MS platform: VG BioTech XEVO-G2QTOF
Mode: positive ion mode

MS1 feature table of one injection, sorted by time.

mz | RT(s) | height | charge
483.195 | 371 | 1.2e2 | -
102.013 | 371 | 1.4e2 | -
169.976 | 371 | 3.1e2 | -
147.929 | 371 | 2.4e2 | -
511.200 | 371 | 2.2e2 | -
560.279 | 372 | 1.3e2 | -
467.242 | 372 | 2.6e2 | -
169.124 | 372 | 2.2e2 | -
163.035 | 372 | 1.8e2 | -
465.227 | 372 | 2.7e2 | -
171.140 | 372 | 1.7e2 | -
423.293 | 372 | 1.6e2 | -
111.519 | 372 | 1.6e2 | -
295.219 | 372 | 1.3e2 | -
188.954 | 373 | 2.1e2 | -
465.223 | 373 | 1.8e2 | -
511.193 | 373 | 4.2e2 | 1
467.249 | 373 | 2.1e2 | -
115.963 | 373 | 1.2e2 | -
130.004 | 373 | 1.9e2 | -
639.182 | 373 | 1.7e2 | -
623.215 | 373 | 1.6e2 | -
634.294 | 373 | 1.4e2 | -
441.295 | 373 | 1.4e2 | -
148.059 | 374 | 2.0e2 | -
90.506 | 374 | 1.8e2 | -
153.129 | 374 | 1.3e2 | -
91.502 | 374 | 1.3e2 | -
223.990 | 374 | 1.3e2 | -
141.981 | 374 | 1.2e2 | -
511.208 | 374 | 4.1e2 | -
281.174 | 374 | 1.4e2 | -
171.994 | 374 | 1.3e2 | -
546.235 | 374 | 2.2e2 | -
163.039 | 374 | 2.0e2 | -
128.949 | 374 | 1.8e2 | -
171.149 | 374 | 1.5e2 | -
512.200 | 374 | 1.5e2 | 1
130.965 | 374 | 2.3e2 | -
182.983 | 374 | 1.9e2 | -
113.017 | 374 | 1.9e2 | -
199.990 | 374 | 1.8e2 | -
112.519 | 374 | 1.4e2 | -
183.137 | 374 | 1.4e2 | -
139.112 | 375 | 1.6e2 | -
182.962 | 375 | 1.4e2 | -
712.192 | 375 | 1.7e2 | -
89.506 | 375 | 1.2e2 | -
675.255 | 375 | 1.2e2 | -
188.955 | 375 | 1.2e2 | -
185.155 | 375 | 1.2e2 | -
128.953 | 377 | 1.7e2 | -
111.521 | 377 | 2.8e2 | -
130.049 | 377 | 2.5e2 | -
149.929 | 377 | 2.0e2 | -
708.352 | 378 | 3.4e2 | -
609.159 | 378 | 2.1e2 | -
184.988 | 378 | 1.8e2 | -
601.291 | 378 | 2.6e2 | 1
153.126 | 378 | 2.2e2 | -
183.134 | 379 | 1.7e2 | -
169.973 | 379 | 1.5e2 | -
156.991 | 379 | 1.8e2 | -
139.988 | 380 | 2.2e2 | -
423.291 | 380 | 2.2e2 | -
190.958 | 380 | 1.5e2 | -
295.228 | 380 | 2.1e2 | -
130.969 | 380 | 2.0e2 | -
549.163 | 380 | 1.5e2 | -
197.154 | 380 | 1.4e2 | -
545.230 | 381 | 3.8e2 | -
565.139 | 381 | 3.6e2 | -
184.985 | 381 | 2.8e2 | -
573.257 | 381 | 1.8e2 | -
186.981 | 381 | 1.4e2 | -
90.509 | 381 | 1.4e2 | -
400.357 | 382 | 1.7e2 | -
219.170 | 382 | 1.4e2 | -
109.101 | 383 | 2.9e2 | -
257.187 | 383 | 2.0e2 | -
135.117 | 383 | 1.4e2 | -
156.991 | 383 | 1.3e2 | -
544.209 | 383 | 3.7e2 | -
205.142 | 383 | 2.2e2 | -
171.141 | 383 | 1.6e2 | -
87.044 | 383 | 1.5e2 | -
133.100 | 383 | 1.3e2 | -
148.060 | 383 | 1.3e2 | -
173.117 | 383 | 3.5e2 | -
130.009 | 383 | 3.4e2 | -
90.505 | 383 | 2.3e2 | -
295.225 | 384 | 2.0e2 | -
243.096 | 384 | 1.7e2 | -
374.291 | 384 | 1.4e2 | -
512.190 | 384 | 1.4e2 | -
546.245 | 384 | 1.4e2 | -
530.211 | 384 | 2.5e2 | -
253.178 | 384 | 1.7e2 | -
481.214 | 384 | 2.2e2 | -
139.987 | 384 | 2.1e2 | -
545.289 | 384 | 1.7e2 | -
171.992 | 384 | 1.4e2 | -
186.952 | 384 | 1.4e2 | -
516.258 | 385 | 3.7e2 | -
537.189 | 385 | 2.9e2 | -
544.286 | 385 | 2.4e2 | -
499.232 | 385 | 1.4e2 | -
154.990 | 385 | 1.3e2 | -
184.988 | 385 | 3.5e2 | -
130.004 | 385 | 1.8e2 | -
243.099 | 385 | 1.4e2 | -
143.039 | 385 | 2.4e2 | -
295.223 | 385 | 2.4e2 | -
465.226 | 385 | 1.8e2 | -
139.110 | 385 | 1.2e2 | -
130.048 | 387 | 1.6e2 | -
153.127 | 387 | 3.5e2 | -
565.195 | 387 | 3.0e2 | -
553.185 | 387 | 2.2e2 | -
130.966 | 387 | 1.9e2 | -
1083.021 | 387 | 1.8e2 | -
532.267 | 387 | 1.6e2 | -
190.955 | 387 | 1.6e2 | -
533.256 | 387 | 1.5e2 | -
517.229 | 387 | 1.4e2 | -
516.243 | 387 | 2.1e2 | -
594.251 | 387 | 1.4e2 | -
223.167 | 388 | 1.7e2 | -
112.518 | 388 | 1.6e2 | -
293.208 | 388 | 1.6e2 | -
692.359 | 388 | 1.2e2 | -
532.251 | 388 | 2.4e2 | -
566.213 | 388 | 2.0e2 | -
186.958 | 388 | 1.8e2 | -
153.130 | 388 | 2.3e2 | -
536.250 | 388 | 1.6e2 | -
711.376 | 388 | 1.6e2 | -
128.950 | 389 | 2.2e2 | -
149.932 | 389 | 1.2e2 | -
590.220 | 389 | 2.6e2 | 1
530.196 | 389 | 2.6e2 | 1
426.309 | 389 | 1.9e2 | -
153.123 | 389 | 1.7e2 | -
555.256 | 389 | 1.4e2 | -
555.186 | 390 | 1.9e2 | -
130.051 | 390 | 1.4e2 | -
197.155 | 390 | 1.4e2 | -
279.093 | 390 | 1.3e2 | -
209.155 | 390 | 1.2e2 | -
171.138 | 390 | 2.0e2 | -
195.995 | 390 | 1.4e2 | -
295.224 | 391 | 2.3e2 | -
130.046 | 391 | 1.7e2 | -
143.037 | 391 | 1.8e2 | -
148.063 | 391 | 1.4e2 | -
140.995 | 391 | 1.2e2 | -
590.213 | 391 | 1.9e2 | -
171.147 | 391 | 1.2e2 | -
149.132 | 391 | 1.2e2 | -
529.193 | 392 | 2.1e2 | -
157.122 | 392 | 1.3e2 | -
199.169 | 392 | 1.6e2 | -
553.241 | 392 | 1.6e2 | -
102.013 | 392 | 1.4e2 | -
184.988 | 392 | 2.4e2 | -
112.518 | 393 | 1.7e2 | -
111.520 | 393 | 2.5e2 | -
169.977 | 393 | 2.8e2 | -
90.505 | 393 | 2.8e2 | -
197.153 | 393 | 1.6e2 | -
148.059 | 393 | 1.6e2 | -
139.109 | 393 | 1.2e2 | -
156.992 | 394 | 2.5e2 | -
223.987 | 394 | 1.8e2 | -
253.189 | 394 | 1.5e2 | -
149.931 | 394 | 1.9e2 | -
94.045 | 394 | 1.5e2 | -
186.982 | 394 | 2.1e2 | -
182.958 | 394 | 1.2e2 | -
158.966 | 394 | 2.9e2 | -
153.129 | 394 | 2.8e2 | -
130.965 | 394 | 2.1e2 | -
169.085 | 394 | 1.2e2 | -
167.143 | 395 | 1.2e2 | -
171.991 | 395 | 1.2e2 | -
184.985 | 395 | 2.7e2 | -
556.254 | 397 | 4.4e2 | 1
171.142 | 397 | 2.1e2 | -
185.153 | 397 | 2.0e2 | -
102.032 | 397 | 1.2e2 | -
304.579 | 399 | 3.3e2 | -
130.050 | 399 | 2.5e2 | -
324.085 | 399 | 1.4e2 | -
530.206 | 399 | 2.4e2 | -
139.113 | 400 | 1.3e2 | -
502.276 | 400 | 3.1e2 | -
536.244 | 401 | 1.5e2 | -
190.961 | 401 | 1.5e2 | -
535.229 | 401 | 2.0e2 | -
293.214 | 401 | 1.6e2 | -
421.239 | 401 | 1.3e2 | -
182.961 | 402 | 1.7e2 | -
192.137 | 402 | 1.5e2 | -
149.931 | 402 | 1.3e2 | -
130.012 | 402 | 1.7e2 | -
171.148 | 402 | 1.7e2 | -
188.954 | 402 | 1.4e2 | -
528.181 | 403 | 1.4e2 | -
148.061 | 403 | 1.2e2 | -
169.976 | 403 | 2.7e2 | -
495.201 | 403 | 2.9e2 | -
135.081 | 404 | 1.4e2 | -
423.287 | 404 | 1.3e2 | -
112.518 | 404 | 1.3e2 | -
158.000 | 404 | 3.6e2 | -
139.988 | 404 | 2.8e2 | -
293.207 | 404 | 1.9e2 | -
495.186 | 404 | 1.4e2 | -
90.501 | 404 | 2.8e2 | -
130.962 | 404 | 1.5e2 | -
184.985 | 406 | 4.3e2 | -
558.248 | 406 | 2.8e2 | -
94.046 | 406 | 2.3e2 | -
186.982 | 406 | 1.6e2 | -
547.192 | 406 | 1.2e2 | -
541.223 | 406 | 3.1e2 | -
199.170 | 406 | 1.7e2 | -
586.272 | 406 | 1.6e2 | -
503.210 | 406 | 1.3e2 | -
91.501 | 406 | 1.2e2 | -
139.987 | 407 | 2.7e2 | -
153.129 | 407 | 1.9e2 | -
188.959 | 407 | 1.8e2 | -
149.928 | 407 | 1.7e2 | -
182.981 | 407 | 1.5e2 | -
130.967 | 407 | 1.8e2 | -
149.931 | 407 | 1.6e2 | -
586.285 | 407 | 1.3e2 | -
190.957 | 407 | 1.4e2 | -
111.521 | 408 | 2.8e2 | -
171.138 | 408 | 1.8e2 | -
186.956 | 408 | 1.7e2 | -
143.038 | 408 | 1.8e2 | -
184.992 | 408 | 1.7e2 | -
141.984 | 408 | 1.6e2 | -
153.125 | 408 | 1.5e2 | -
128.952 | 409 | 1.9e2 | -
147.930 | 409 | 1.8e2 | -
113.018 | 409 | 2.0e2 | -
90.506 | 409 | 2.2e2 | -
135.118 | 409 | 1.6e2 | -
156.991 | 410 | 1.7e2 | -
199.166 | 410 | 1.2e2 | -
153.129 | 410 | 1.9e2 | -
393.246 | 410 | 1.2e2 | -
615.272 | 411 | 1.9e2 | -
491.173 | 411 | 1.6e2 | -
109.099 | 411 | 1.4e2 | -
184.982 | 411 | 2.5e2 | -
608.160 | 411 | 2.3e2 | -
110.021 | 411 | 2.3e2 | -
614.266 | 411 | 1.7e2 | -
608.175 | 411 | 2.6e2 | -
614.251 | 411 | 2.1e2 | -
112.520 | 411 | 1.5e2 | -
131.533 | 412 | 1.3e2 | -
102.012 | 412 | 1.2e2 | -
565.206 | 413 | 4.0e2 | -
110.019 | 413 | 3.9e2 | -
182.960 | 413 | 1.3e2 | -
163.037 | 413 | 1.6e2 | -
532.314 | 413 | 2.1e2 | -
631.286 | 413 | 1.7e2 | -
188.956 | 413 | 1.4e2 | -
504.293 | 413 | 4.2e2 | -
156.989 | 413 | 1.5e2 | -
169.084 | 414 | 3.6e2 | -
283.166 | 414 | 3.4e2 | -
533.210 | 414 | 1.9e2 | -
630.289 | 414 | 1.7e2 | -
530.311 | 414 | 1.4e2 | -
525.225 | 414 | 1.7e2 | -
184.987 | 414 | 4.1e2 | -
533.320 | 414 | 1.2e2 | -
169.086 | 414 | 4.2e2 | -
171.141 | 414 | 2.1e2 | -
533.223 | 416 | 3.5e2 | -
110.021 | 416 | 3.0e2 | -
130.050 | 416 | 2.8e2 | -
94.044 | 416 | 1.9e2 | -
91.503 | 416 | 1.8e2 | -
90.508 | 416 | 1.7e2 | -
140.996 | 416 | 1.2e2 | -
199.133 | 416 | 1.7e2 | -
186.957 | 416 | 1.6e2 | -
265.168 | 416 | 1.3e2 | -
253.216 | 416 | 1.2e2 | -
149.928 | 416 | 1.5e2 | -
139.988 | 417 | 2.7e2 | -
113.018 | 417 | 1.5e2 | -
153.126 | 417 | 2.4e2 | -
190.960 | 417 | 1.9e2 | -
211.170 | 417 | 1.7e2 | -
130.005 | 417 | 2.8e2 | -
169.978 | 417 | 2.4e2 | -
186.984 | 418 | 1.6e2 | -
128.953 | 418 | 1.8e2 | -
139.991 | 418 | 1.5e2 | -
102.016 | 418 | 1.4e2 | -
139.984 | 418 | 1.4e2 | -
147.931 | 418 | 1.9e2 | -
141.981 | 418 | 1.3e2 | -
293.213 | 419 | 1.6e2 | -
158.153 | 419 | 2.4e2 | -
239.162 | 419 | 1.4e2 | -
131.535 | 419 | 1.4e2 | -
184.984 | 419 | 3.8e2 | -
190.952 | 419 | 1.5e2 | -
188.957 | 419 | 2.3e2 | -
186.955 | 419 | 1.5e2 | -
158.149 | 420 | 1.3e2 | -
111.524 | 420 | 1.2e2 | -
153.127 | 420 | 2.8e2 | -
148.063 | 420 | 1.8e2 | -
147.112 | 420 | 1.4e2 | -
171.136 | 420 | 1.3e2 | -
139.987 | 421 | 3.0e2 | -
128.949 | 421 | 1.8e2 | -
279.098 | 421 | 1.6e2 | -
441.293 | 421 | 2.4e2 | -
758.570 | 421 | 1.3e2 | -
149.933 | 421 | 1.7e2 | -
112.517 | 421 | 1.5e2 | -
355.099 | 421 | 1.2e2 | -
102.012 | 422 | 2.5e2 | -
223.063 | 422 | 2.4e2 | -
113.018 | 422 | 2.3e2 | -
143.038 | 422 | 1.6e2 | -
147.929 | 422 | 1.8e2 | -
130.008 | 422 | 3.8e2 | -
90.506 | 422 | 2.9e2 | -
199.168 | 422 | 1.3e2 | -
223.171 | 422 | 1.2e2 | -
111.521 | 423 | 2.7e2 | -
182.963 | 423 | 2.0e2 | -
183.138 | 423 | 1.8e2 | -
423.286 | 423 | 2.2e2 | -
185.149 | 423 | 1.4e2 | -
163.039 | 423 | 2.3e2 | -
147.933 | 423 | 2.8e2 | -
112.520 | 423 | 2.2e2 | -
148.059 | 423 | 1.9e2 | -
130.049 | 424 | 1.3e2 | -
167.145 | 424 | 1.3e2 | -
362.173 | 424 | 1.3e2 | -
139.990 | 424 | 2.8e2 | -
199.173 | 424 | 2.1e2 | -
94.045 | 424 | 2.2e2 | -
131.535 | 424 | 1.6e2 | -
195.993 | 424 | 1.7e2 | -
169.975 | 424 | 1.7e2 | -
167.142 | 425 | 2.5e2 | -
183.137 | 425 | 2.0e2 | -
190.957 | 425 | 1.5e2 | -
128.948 | 426 | 1.6e2 | -
91.503 | 427 | 1.7e2 | -
153.130 | 427 | 1.6e2 | -
186.984 | 428 | 2.3e2 | -
185.153 | 428 | 1.6e2 | -
255.193 | 428 | 1.2e2 | -
128.952 | 428 | 2.2e2 | -
153.126 | 428 | 1.9e2 | -
149.139 | 428 | 1.3e2 | -
167.144 | 429 | 2.9e2 | -
199.169 | 429 | 2.1e2 | -
143.042 | 429 | 1.9e2 | -
223.987 | 429 | 1.8e2 | -
186.956 | 429 | 1.5e2 | -
149.133 | 429 | 1.5e2 | -
293.213 | 429 | 1.4e2 | -
185.150 | 429 | 1.3e2 | -
130.968 | 429 | 1.4e2 | -
253.217 | 429 | 2.2e2 | -
102.034 | 429 | 1.6e2 | -
141.984 | 429 | 1.3e2 | -
169.977 | 430 | 2.3e2 | -
148.058 | 430 | 1.5e2 | -
90.506 | 430 | 4.2e2 | -
163.041 | 430 | 1.9e2 | -
139.989 | 431 | 2.5e2 | -
190.957 | 431 | 1.6e2 | -
182.961 | 431 | 1.6e2 | -
156.990 | 431 | 2.0e2 | -
142.124 | 431 | 1.5e2 | -
171.994 | 431 | 1.3e2 | -
188.959 | 432 | 1.8e2 | -
91.504 | 432 | 1.7e2 | -
171.146 | 432 | 1.4e2 | -
589.216 | 432 | 1.3e2 | -
165.981 | 432 | 1.2e2 | -
